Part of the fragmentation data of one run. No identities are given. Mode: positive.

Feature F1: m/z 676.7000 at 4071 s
658.8372: 999; 659.7749: 893; 641.7797: 160; 644.9027: 140; 640.8234: 88; 618.8846: 74; 657.8848: 64; 648.8893: 56; 604.8331: 51; 603.7883: 50; 410.5020: 48; 620.6833: 48; 630.7375: 41; 616.8310: 37; 618.2180: 32; 354.3703: 32; 634.8872: 31; 646.7634: 31; 393.4698: 29; 365.4313: 28; 324.3605: 28; 643.8076: 28; 336.4068: 26; 408.5035: 25; 623.8779: 23; 392.4817: 21; 379.4299: 21; 578.6963: 18; 602.8771: 18; 382.4430: 18; 533.6734: 17; 660.7124: 17; 645.7277: 17; 337.3723: 17; 616.0287: 17; 631.9036: 17

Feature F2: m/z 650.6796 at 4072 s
632.8021: 999; 326.3880: 282; 354.4306: 250; 633.7300: 214; 323.3800: 182; 295.3532: 127; 368.4456: 51; 615.7984: 38; 592.7551: 37; 328.4012: 36; 590.7474: 36; 604.7617: 33; 594.5147: 32; 614.7704: 32; 537.6896: 32; 382.4683: 31; 356.4068: 31; 631.9154: 29; 366.4394: 23; 618.6608: 22; 324.3312: 21; 338.4102: 19; 282.3515: 17; 352.4270: 16; 267.3173: 15; 536.7114: 15; 621.8873: 11; 364.4331: 11

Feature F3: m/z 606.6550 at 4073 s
588.7600: 999; 548.7964: 302; 589.7344: 291; 578.7628: 187; 294.3629: 149; 556.8018: 128; 574.7211: 117; 587.8065: 108; 564.7851: 88; 265.2912: 86; 547.8151: 81; 571.8024: 79

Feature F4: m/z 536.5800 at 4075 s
519.1934: 999; 503.2155: 322; 281.0964: 201; 519.8732: 45

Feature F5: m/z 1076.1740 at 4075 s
552.6057: 999; 524.5743: 962; 538.5899: 290; 525.5780: 117; 553.6091: 108; 296.3304: 58; 539.5934: 31; 551.5934: 19; 268.2989: 17; 506.5640: 13; 534.5939: 12; 550.5887: 12

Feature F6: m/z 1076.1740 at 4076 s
552.7060: 999; 524.6970: 913; 538.6973: 242; 553.4149: 44; 525.6841: 35; 551.7937: 30; 550.7360: 15

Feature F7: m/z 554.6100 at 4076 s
554.6133: 999; 297.3343: 401; 296.3309: 301; 535.6003: 185; 536.6044: 62; 298.3376: 59; 301.3289: 45; 300.3257: 38

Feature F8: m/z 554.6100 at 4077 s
535.9863: 999; 537.0076: 39; 301.6980: 27

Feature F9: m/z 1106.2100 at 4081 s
553.6090: 999; 554.6123: 510; 552.6058: 489; 296.3296: 41; 297.3334: 27; 535.5975: 14

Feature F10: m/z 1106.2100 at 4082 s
553.7540: 999; 552.8644: 554; 554.6953: 503

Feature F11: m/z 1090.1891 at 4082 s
538.5901: 999; 552.6058: 990; 296.3302: 323; 539.5934: 293; 553.6091: 291; 282.3147: 108; 534.5955: 65; 520.5798: 60; 297.3337: 45; 300.3249: 38; 283.3177: 17; 535.6003: 16; 521.5840: 16; 324.3614: 14; 268.2992: 12; 286.3094: 12

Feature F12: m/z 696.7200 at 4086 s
678.8475: 999; 677.8989: 399; 565.7081: 219; 679.8336: 217; 564.7659: 177; 311.3347: 149; 631.7681: 130; 661.8359: 126; 643.9167: 100; 640.7371: 91; 551.8010: 87; 608.7517: 80; 636.7910: 58; 633.8467: 58; 613.8105: 54; 550.8558: 54; 583.7492: 53; 589.7425: 52; 625.9151: 51; 579.8044: 51; 661.0168: 49; 650.8962: 44; 639.8079: 43; 571.7992: 41; 496.7150: 39; 662.7003: 38; 645.9219: 38; 605.7989: 34; 397.4407: 33; 624.7877: 31; 566.5408: 30; 623.7669: 29; 635.8694: 29; 436.6551: 27; 339.3737: 27; 591.8060: 26

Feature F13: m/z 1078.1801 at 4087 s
553.6097: 999; 525.5787: 968; 554.6130: 542; 524.5750: 496; 552.6065: 472; 526.5820: 460; 296.3305: 64; 297.3339: 52; 268.2992: 28; 269.3023: 16; 473.3501: 15; 507.5681: 14; 535.6000: 13; 506.5628: 11; 555.6081: 11

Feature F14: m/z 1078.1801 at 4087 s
553.7513: 999; 525.7288: 855; 552.7788: 542; 524.7617: 529; 554.6997: 462; 526.7018: 393; 555.4274: 27

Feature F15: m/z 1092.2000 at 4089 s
553.6098: 999; 539.5942: 989; 554.6132: 532; 538.5909: 515; 552.6067: 498; 540.5975: 486; 296.3307: 53; 297.3341: 39; 487.3651: 36; 282.3147: 17; 535.6024: 15; 521.5815: 14; 283.3179: 13

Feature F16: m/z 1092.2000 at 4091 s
553.7468: 999; 539.7456: 955; 552.7543: 562; 538.7479: 527; 554.7618: 494; 540.7065: 417; 1092.2146: 47; 541.3356: 27; 487.5032: 25; 1074.2041: 21

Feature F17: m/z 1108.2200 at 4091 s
554.6125: 999; 553.6093: 722; 555.6160: 687; 556.6180: 177; 552.6055: 168; 297.3335: 39; 296.3302: 26; 298.3365: 17; 536.6096: 11; 535.6055: 10

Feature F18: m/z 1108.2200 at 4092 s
554.7468: 999; 553.7829: 677; 555.7072: 677; 556.7118: 183; 552.7998: 162

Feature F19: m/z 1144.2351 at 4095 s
592.7332: 999; 1126.1764: 362; 552.7725: 280; 1112.0427: 225; 1084.1309: 186; 759.8054: 165; 891.6722: 138; 533.5156: 135; 532.5595: 93; 515.4849: 87; 952.1123: 78; 1127.1404: 73; 594.7865: 70; 553.4182: 69; 1098.0892: 67; 1108.0817: 63; 606.7012: 62; 541.4459: 60; 529.3956: 58; 892.7932: 55; 517.4185: 54; 561.5721: 51; 539.5710: 48; 620.6863: 43; 1042.3876: 42; 566.5070: 40; 1086.1263: 39; 569.4506: 39; 591.8602: 37; 908.2130: 37; 1072.1847: 36; 1070.2007: 35; 1100.1122: 35; 506.5716: 34; 751.3463: 34; 516.5213: 33

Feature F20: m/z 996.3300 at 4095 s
978.0123: 999; 979.0134: 899; 369.0995: 674; 295.0908: 532; 221.0746: 481; 371.1276: 475; 370.1954: 387; 281.0112: 338; 296.1146: 272; 297.1526: 205; 206.9640: 199; 937.9413: 176; 223.0927: 161; 222.0199: 157; 909.1124: 124; 908.1207: 114; 283.1024: 113; 443.3123: 112; 282.1134: 110; 603.7723: 106; 936.9442: 106; 936.0935: 105; 979.9775: 93; 951.0024: 88; 965.1046: 84; 838.2429: 79; 882.7762: 71; 938.8640: 69; 209.0685: 61; 658.6862: 58; 740.6187: 56; 445.2921: 54; 816.5149: 52; 962.0991: 51; 885.1179: 50; 960.1537: 48

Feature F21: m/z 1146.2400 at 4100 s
594.7416: 999; 552.7039: 451; 1128.1248: 69; 759.9139: 53; 593.7971: 49; 608.8508: 45; 592.8752: 21; 538.6797: 20; 595.7229: 19; 1114.2360: 19; 553.7665: 15; 622.7570: 14; 1086.3270: 14; 811.9010: 13; 541.5037: 12; 543.5518: 12; 893.8997: 11; 561.6080: 11

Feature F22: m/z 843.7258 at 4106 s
826.8749: 999; 825.9791: 821; 184.0511: 497; 572.6486: 195; 825.1371: 157; 548.5756: 135; 598.6290: 135; 576.6010: 110; 808.8420: 104; 571.6713: 93; 597.6086: 73; 544.5894: 71; 546.5806: 69; 547.5840: 66; 808.0035: 62; 783.9363: 60; 522.6346: 60; 600.6919: 54; 574.6270: 53; 521.5831: 50; 575.7100: 50; 550.6964: 46; 549.5975: 42; 785.8696: 37; 787.9366: 34; 658.7612: 32; 812.0273: 32; 573.5879: 31; 784.7556: 30; 769.8481: 30; 543.5211: 30; 545.6100: 28; 570.6658: 26; 827.7970: 24; 184.9130: 24; 702.8579: 23

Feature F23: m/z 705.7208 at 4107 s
687.8270: 999; 686.9536: 212; 688.7932: 209; 574.6945: 197; 579.4397: 158; 184.0289: 127; 669.8750: 109; 645.8226: 70; 647.7438: 43; 580.5844: 38; 673.8670: 37; 631.7441: 37; 672.8928: 33; 659.9009: 33; 564.6392: 32; 670.9535: 31; 646.6600: 30; 678.0193: 29; 649.6926: 28; 392.4732: 28; 453.3364: 27; 648.7650: 27; 677.1581: 26; 438.5081: 26; 591.6962: 24; 660.8832: 23; 439.5121: 22; 668.9960: 22; 689.5631: 22; 380.4656: 22; 675.8389: 20; 645.0355: 20; 629.7463: 19; 463.5202: 19; 663.8693: 18; 193.2394: 17

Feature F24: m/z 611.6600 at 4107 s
356.0695: 999; 355.0688: 700; 221.0835: 222; 299.0615: 162; 301.3285: 156; 149.0443: 154; 285.0092: 144; 300.0609: 123; 239.0939: 117; 416.0344: 106; 357.3910: 102; 222.0838: 99; 401.9829: 94; 286.0095: 90; 300.3255: 87; 592.6631: 84; 191.1789: 83; 302.3323: 80; 281.0504: 80; 358.3947: 75; 297.3331: 66; 415.0345: 62; 240.0955: 61; 282.0519: 58; 419.9933: 51; 353.3976: 50; 149.1320: 50; 400.9858: 50; 109.1009: 44; 490.0552: 43; 97.1011: 32; 121.1010: 32; 167.0550: 30; 163.1477: 29; 418.9945: 27; 354.3719: 27

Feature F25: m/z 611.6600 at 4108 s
356.1064: 999; 355.0912: 771; 357.1112: 425; 593.8240: 250; 592.8113: 136; 372.3164: 134; 373.3602: 99; 594.8220: 86; 578.1363: 76; 579.2845: 60; 301.3500: 53; 371.1935: 50; 281.1839: 49; 282.0880: 49; 547.6816: 41; 221.0855: 41; 358.2973: 41; 300.3244: 38; 283.1699: 31; 222.0966: 30; 191.1974: 27; 551.5795: 27; 555.7011: 22; 266.9793: 21; 415.2258: 18; 359.4312: 17; 575.6433: 17

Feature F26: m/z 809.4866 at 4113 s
184.0727: 999; 626.5819: 128; 185.0763: 104; 146.9812: 76; 750.5769: 59; 109.1010: 25; 552.6061: 23; 123.1161: 22; 95.0855: 21; 604.5359: 21; 124.9993: 21; 97.1009: 16; 555.4348: 14; 137.1323: 12; 125.1321: 11

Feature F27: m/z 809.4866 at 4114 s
750.7998: 999; 435.5064: 896; 791.9352: 422; 417.4923: 400; 791.0057: 256; 792.6909: 223; 184.1432: 172; 749.6797: 136; 340.1769: 109; 527.6062: 88; 751.8492: 81; 753.7998: 71; 781.9557: 70; 625.6946: 62; 752.8221: 59; 434.8353: 57; 555.5660: 56; 626.5820: 55; 569.6204: 51; 711.8394: 40; 748.6927: 38; 552.7505: 32; 557.5211: 29; 766.0653: 28; 765.0914: 28; 583.6606: 28; 735.2581: 27; 697.8036: 27; 668.7808: 26; 683.2129: 26; 553.5679: 25; 524.6852: 23; 567.7556: 22; 185.0838: 22; 624.7131: 21; 433.0171: 21

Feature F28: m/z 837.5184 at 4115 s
463.5031: 999; 445.5191: 521; 820.4431: 205; 778.7623: 172; 340.0248: 118; 464.1612: 27; 819.2948: 27; 781.9100: 21; 446.1632: 14; 780.8871: 13; 652.6340: 13; 305.3448: 13; 333.3203: 12

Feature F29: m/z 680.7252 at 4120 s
663.7870: 999; 662.8370: 667; 645.8398: 397; 644.8216: 260; 661.9301: 151; 627.7987: 132; 605.7584: 91; 595.8350: 50; 624.6192: 43; 604.9373: 37; 646.8714: 36; 622.7188: 35; 201.1505: 28; 593.7902: 24; 620.6691: 24; 368.4030: 19; 625.6864: 17; 664.7824: 17

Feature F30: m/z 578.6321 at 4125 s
560.7935: 999; 561.7753: 233; 559.7440: 150

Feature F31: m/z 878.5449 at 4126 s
597.6122: 999; 595.5917: 552; 860.8688: 543; 598.6117: 522; 859.8722: 511; 599.5803: 330; 596.5854: 245; 600.6082: 156; 523.6057: 122; 521.6018: 102; 184.0700: 101; 779.7963: 87; 765.7216: 82; 613.6868: 80; 541.6368: 73; 793.8092: 73; 780.7638: 69; 601.6996: 69; 737.8085: 68; 766.8315: 64; 623.7887: 61; 524.5575: 60; 614.6584: 54; 615.6976: 53; 337.3213: 53; 794.8103: 52; 822.8553: 52; 283.2806: 51; 539.5889: 51; 579.7191: 51; 803.9104: 50; 751.8124: 50; 522.5607: 50; 861.8433: 46; 835.9122: 44; 577.6282: 44

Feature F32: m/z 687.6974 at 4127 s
669.8207: 999; 555.7341: 236; 554.7530: 126; 505.5671: 111; 651.7996: 104; 463.5017: 103; 519.6130: 101; 547.6721: 100; 435.4955: 100; 556.7423: 97; 449.5367: 96; 561.6686: 94; 603.7063: 92; 477.5579: 91; 421.4660: 89; 491.5531: 85; 393.4178: 83; 533.6248: 81; 407.4749: 74; 379.3928: 70; 589.7039: 68; 575.6995: 60; 668.7917: 60; 617.7167: 60; 351.3946: 58; 629.7993: 56; 431.3122: 54; 337.3326: 53; 323.3248: 47; 432.1756: 46; 631.7427: 45; 585.7258: 44; 571.7256: 44; 309.3028: 44; 641.8280: 41; 553.6917: 37

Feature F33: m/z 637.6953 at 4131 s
637.7046: 999; 591.6248: 290; 259.2047: 67; 581.2399: 61; 619.6455: 41; 300.3245: 39; 301.3285: 29; 618.7003: 22; 567.6299: 17; 611.0604: 17; 97.1015: 16; 149.1305: 15; 366.3071: 15; 512.4579: 15; 423.7657: 13; 400.7046: 13; 137.1298: 13; 383.7480: 11; 407.0331: 11

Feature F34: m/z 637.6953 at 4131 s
591.7053: 999; 620.7669: 751; 619.8205: 492; 581.4633: 226; 259.2540: 196; 602.8124: 75; 619.0208: 72; 544.7631: 69; 562.6889: 57; 577.7320: 54; 572.8480: 49; 582.3459: 46; 371.4303: 43; 563.5162: 41; 605.8481: 38; 601.6245: 34; 573.8904: 31; 579.3184: 28; 609.8197: 26; 549.8170: 23; 593.5292: 22; 324.3704: 22; 629.4796: 21; 341.3947: 20; 607.7996: 19; 621.7551: 19; 592.6720: 19; 584.7993: 18; 595.7710: 17; 550.7482: 16; 366.4059: 16; 283.3182: 16; 561.4576: 16; 576.6844: 16; 511.6938: 15; 525.5565: 15

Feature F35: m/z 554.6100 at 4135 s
535.9077: 999; 536.9159: 34

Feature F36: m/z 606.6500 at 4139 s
340.4123: 999; 284.3411: 752; 588.7808: 238; 589.7589: 84; 285.0426: 58; 341.0620: 56; 326.3790: 51; 587.9651: 39; 298.3578: 28

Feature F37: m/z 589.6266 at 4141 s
571.6572: 999; 463.5397: 128; 505.6074: 100; 519.7061: 95; 449.5203: 93; 491.6685: 92; 379.4189: 89; 351.4054: 88; 393.4313: 87; 151.0614: 85; 407.4763: 79; 543.7628: 67; 323.3492: 64; 533.7543: 64; 193.2108: 63; 553.7606: 55; 165.1482: 53; 281.3465: 43; 572.6187: 42; 487.5792: 42; 295.3626: 40; 235.1530: 39; 179.1856: 38; 253.2030: 36; 137.1003: 35; 207.1945: 33; 501.7009: 33; 403.4294: 31; 267.2828: 28; 139.0799: 27; 305.2836: 26; 531.5059: 25; 319.3947: 25; 225.2467: 24; 249.2929: 24; 417.4734: 22

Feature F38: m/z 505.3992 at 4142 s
487.5402: 999; 281.2806: 310; 488.4283: 89; 379.3875: 79; 449.3427: 65; 283.1939: 62; 253.3060: 60; 267.3210: 59; 263.2971: 55; 445.4963: 55; 123.0739: 53; 417.3474: 47; 193.2071: 46; 489.1621: 44; 237.2996: 41; 421.6714: 41; 239.2910: 40; 496.8650: 32; 469.3954: 32; 463.4768: 30; 429.5181: 27; 209.1444: 24; 473.3885: 23; 459.4984: 19; 225.0387: 19; 363.1097: 18; 282.2486: 18; 470.4856: 16; 319.3774: 15; 323.3671: 15; 227.2886: 15

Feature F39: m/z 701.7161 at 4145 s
683.8724: 999; 683.0688: 126; 665.8400: 96; 449.4942: 89; 365.4310: 80; 323.3235: 76; 643.8035: 75; 351.3994: 74; 645.7730: 73; 393.4781: 70; 435.5093: 69; 407.4857: 68; 505.7037: 66; 281.3478: 66; 684.8526: 65; 491.6711: 64; 463.4995: 64; 575.6890: 63; 561.6718: 62; 641.8087: 62; 533.7004: 58; 631.7905: 56; 379.4647: 55; 655.8444: 54; 337.3369: 53; 617.8621: 52; 613.7963: 50; 239.2016: 45; 547.6992: 44; 603.8039: 43; 589.8352: 42; 627.8847: 38; 669.9202: 38; 585.8094: 35; 291.3513: 30; 193.2152: 29

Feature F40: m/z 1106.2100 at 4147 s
553.6092: 999; 554.6124: 504; 552.6058: 500; 296.3296: 32; 297.3324: 25; 535.5974: 16; 534.5969: 14

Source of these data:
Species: Homo sapiens
MS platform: LTQ Orbitrap Velos
Preparation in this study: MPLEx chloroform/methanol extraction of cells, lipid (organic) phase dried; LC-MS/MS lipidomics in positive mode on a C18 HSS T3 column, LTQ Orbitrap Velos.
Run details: treatment: mock infection (control); method: lipidomics LC-MS/MS, HSST3 column, positive mode; material: primary lung fibroblasts; time: 12 h
Title: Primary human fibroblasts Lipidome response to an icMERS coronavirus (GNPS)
